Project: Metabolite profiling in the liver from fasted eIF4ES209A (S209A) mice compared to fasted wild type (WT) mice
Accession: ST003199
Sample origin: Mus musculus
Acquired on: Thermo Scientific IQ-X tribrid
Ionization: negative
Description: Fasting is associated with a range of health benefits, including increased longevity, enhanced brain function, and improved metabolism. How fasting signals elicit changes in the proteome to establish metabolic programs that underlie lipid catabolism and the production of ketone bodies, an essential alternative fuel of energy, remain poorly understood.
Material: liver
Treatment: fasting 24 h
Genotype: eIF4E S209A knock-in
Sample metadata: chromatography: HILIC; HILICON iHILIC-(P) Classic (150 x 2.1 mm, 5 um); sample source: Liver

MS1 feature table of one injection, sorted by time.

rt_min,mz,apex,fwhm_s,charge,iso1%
7.06,896.077,7.8e3,13,-,-
7.06,253.014,7.6e3,9,-,-
7.08,285.536,1.0e5,9,2,20
7.08,697.095,5.9e4,9,1,27
7.08,106.981,5.6e4,12,-,-
7.08,81.953,5.2e4,9,-,-
7.08,374.037,3.5e4,9,-,-
7.08,788.178,3.5e4,7,1,29
7.08,105.936,3.1e4,56,-,-
7.08,913.193,2.6e4,4,1,31
7.08,437.026,2.3e4,9,-,-
7.08,83.231,2.2e4,9,-,-
7.08,936.602,2.2e4,7,2,93
7.08,282.065,2.2e4,16,-,-
7.08,874.597,2.1e4,9,1,65
7.08,503.045,2.0e4,12,-,-
7.08,111.947,2.0e4,9,-,-
7.08,407.080,1.8e4,13,-,-
7.08,910.609,1.8e4,6,-,-
7.08,97.122,1.7e4,9,-,-
7.08,947.124,1.6e4,7,-,-
7.08,83.233,1.4e4,10,-,-
7.08,811.588,1.4e4,9,-,-
7.08,585.125,1.1e4,20,-,-
7.08,270.110,9.7e3,6,-,-
7.08,822.109,8.9e3,7,-,-
7.08,93.973,7.9e3,9,-,-
7.08,124.765,7.8e3,6,-,-
7.08,835.154,7.5e3,10,-,-
7.10,144.058,1.4e4,9,-,-
7.10,663.164,1.2e4,9,-,-
7.10,771.062,1.1e4,16,-,-
7.10,538.149,7.9e3,6,-,-
7.13,503.113,1.6e4,9,-,-
7.13,254.034,1.2e4,18,-,-
7.13,298.024,1.1e4,16,-,-
7.13,443.126,9.6e3,9,-,-
7.15,271.004,7.7e4,23,-,-
7.15,378.098,3.6e4,9,-,-
7.15,159.066,3.1e4,12,-,-
7.15,132.868,2.9e4,27,-,-
7.15,343.082,2.5e4,8,-,-
7.15,286.978,1.4e4,23,-,-
7.15,554.170,1.3e4,6,-,-
7.15,274.950,1.0e4,15,-,-
7.18,304.071,3.6e4,13,-,-
7.18,134.865,1.9e4,11,-,-
7.18,164.000,1.8e4,21,-,-
7.18,304.140,1.4e4,8,-,-
7.18,786.119,8.5e3,9,-,-
7.20,193.035,7.8e4,11,1,6
7.20,411.075,6.5e4,9,1,12
7.20,318.077,6.4e4,8,1,13
7.20,661.105,1.7e4,9,-,-
7.20,239.115,1.5e4,8,-,-
7.20,244.083,1.2e4,9,-,-
7.20,336.098,7.6e3,18,-,-
7.23,233.030,6.8e4,9,1,8
7.23,241.012,3.0e4,8,-,-
7.23,91.030,2.9e4,11,-,-
7.23,196.029,1.9e4,9,-,-
7.23,342.133,1.6e4,8,-,-
7.26,131.035,6.9e4,11,-,-
7.26,205.072,6.0e4,8,-,-
7.26,217.083,3.6e4,9,-,-
7.26,320.066,2.2e4,9,-,-
7.26,348.167,2.2e4,8,-,-
7.26,274.177,1.5e4,8,-,-
7.26,304.177,1.2e4,9,-,-
7.26,283.984,8.6e3,6,-,-
7.26,167.058,8.5e3,68,-,-
7.26,195.074,7.8e3,9,-,-
7.28,85.029,1.3e5,14,1,4
7.28,130.051,9.7e4,8,1,6
7.28,99.009,9.4e4,11,1,5
7.28,75.009,7.1e4,15,-,-
7.28,76.970,5.3e4,14,-,-
7.28,398.099,5.0e4,8,-,-
7.28,95.014,4.4e4,12,-,-
7.28,177.040,3.5e4,24,-,-
7.28,246.081,3.3e4,8,1,12
7.28,116.929,2.8e4,15,-,-
7.28,285.022,2.3e4,9,-,-
7.28,95.980,2.2e4,14,-,-
7.28,248.096,1.8e4,8,-,-
7.28,346.126,1.7e4,9,-,-
7.28,97.029,1.6e4,15,-,-
7.28,96.977,1.4e4,14,-,-
7.28,573.128,1.3e4,11,-,-
7.28,391.109,1.2e4,6,-,-
7.28,294.976,1.2e4,6,-,-
7.28,218.010,1.1e4,9,-,-
7.28,433.057,9.8e3,8,-,-
7.28,214.965,9.6e3,6,-,-
7.28,206.010,9.1e3,9,-,-
7.28,250.093,8.7e3,9,-,-
7.28,168.050,8.2e3,23,-,-
7.28,277.033,8.1e3,6,-,-
7.31,195.061,1.1e5,12,-,-
7.31,383.100,7.8e4,14,1,16
7.31,119.035,5.2e4,12,-,-
7.31,195.064,4.4e4,12,-,-
7.31,243.028,3.9e4,9,-,-
7.31,195.067,2.3e4,12,-,-
7.31,808.118,2.1e4,9,1,35
7.31,222.062,1.9e4,14,-,-
7.31,252.055,1.8e4,8,-,-
7.31,119.976,1.7e4,17,-,-
7.31,149.046,1.6e4,15,-,-
7.31,195.772,1.0e4,9,-,-
7.31,194.334,1.0e4,9,-,-
7.31,101.026,8.3e3,9,-,-
7.33,215.033,1.1e5,12,1,6
7.33,432.129,1.1e5,12,1,14
7.33,403.556,2.2e4,9,2,25
7.33,382.104,2.0e4,12,-,-
7.33,278.981,1.3e4,14,-,-
7.33,195.070,1.2e4,12,-,-
7.33,250.039,7.5e3,9,-,-
7.36,353.096,7.6e4,11,1,13
7.36,183.016,5.3e4,9,-,-
7.36,231.099,5.2e4,8,-,-
7.36,163.025,3.9e4,21,-,-
7.36,125.022,3.5e4,11,-,-
7.36,582.184,1.5e4,8,1,34
7.36,171.066,1.5e4,14,-,-
7.36,127.076,1.3e4,12,-,-
7.36,367.105,9.9e3,8,-,-
7.36,294.022,9.7e3,8,-,-
7.36,334.071,8.0e3,8,-,-
7.36,204.033,7.8e3,6,-,-
7.38,457.170,1.1e5,8,1,21
7.38,165.040,6.9e4,33,1,5
7.38,270.065,3.3e4,9,-,-
7.38,103.999,3.3e4,21,-,-
7.38,129.056,2.6e4,14,-,-
7.38,133.014,2.5e4,24,-,-
7.38,328.117,2.3e4,8,-,-
7.38,310.126,2.3e4,6,-,-
7.38,166.023,2.2e4,18,-,-
7.38,126.015,1.9e4,11,-,-
7.38,100.003,1.9e4,8,-,-
7.38,126.017,1.9e4,8,-,-
7.38,89.037,1.9e4,8,-,-
7.38,180.088,1.8e4,9,-,-
7.38,686.258,1.7e4,6,-,-
7.38,185.057,1.7e4,9,-,-
7.38,238.109,1.6e4,34,-,-
7.38,150.023,1.5e4,6,-,-
7.38,536.203,1.4e4,8,-,-
7.38,72.993,1.1e4,15,-,-
7.38,190.990,1.1e4,9,-,-
7.38,339.023,9.5e3,6,-,-
7.41,485.184,7.1e4,8,1,23
7.41,714.272,2.6e4,6,1,33
7.41,426.110,2.5e4,8,-,-
7.41,564.217,1.5e4,6,-,-
7.41,113.061,1.5e4,11,-,-
7.41,122.546,1.5e4,8,-,-
7.41,610.198,1.4e4,6,-,-
7.41,137.036,1.3e4,18,-,-
7.41,141.013,9.8e3,9,-,-
7.41,93.046,8.5e3,25,-,-
7.41,217.072,7.7e3,20,-,-
7.41,359.151,7.7e3,6,-,-
7.43,299.101,1.2e5,9,1,8
7.43,78.959,1.0e5,11,-,-
7.43,381.110,9.0e4,8,-,-
7.43,232.083,8.3e4,8,1,11
7.43,226.049,5.8e4,9,-,-
7.43,428.109,5.6e4,6,-,-
7.43,125.001,4.5e4,9,-,-
7.43,316.116,2.5e4,11,-,-
7.43,742.287,2.3e4,6,-,-
7.43,152.996,2.1e4,9,-,-
7.43,192.988,1.7e4,9,-,-
7.43,442.125,1.3e4,6,-,-
7.43,152.044,1.0e4,8,-,-
7.43,230.020,8.9e3,8,-,-
7.43,147.033,8.8e3,12,-,-
7.43,155.059,8.5e3,11,-,-
7.43,167.012,7.6e3,6,-,-
7.46,181.029,7.7e4,9,-,-
7.46,411.165,2.4e4,8,-,-
7.46,772.252,1.1e4,8,-,-
7.46,356.059,8.0e3,6,-,-
7.48,236.078,1.1e5,11,1,10
7.48,543.163,1.0e5,8,1,22
7.48,337.078,6.2e4,9,-,-
7.48,515.149,3.6e4,9,1,22
7.48,305.099,1.2e4,6,-,-
7.48,192.088,8.7e3,11,-,-
7.51,302.055,4.8e4,9,-,-
7.51,259.057,4.0e4,9,-,-
7.51,830.230,3.3e4,6,-,-
7.51,158.046,1.9e4,8,-,-
7.51,365.051,1.7e4,18,-,-
7.51,802.216,1.6e4,6,-,-
7.51,171.078,1.0e4,22,-,-
7.51,301.998,7.6e3,6,-,-
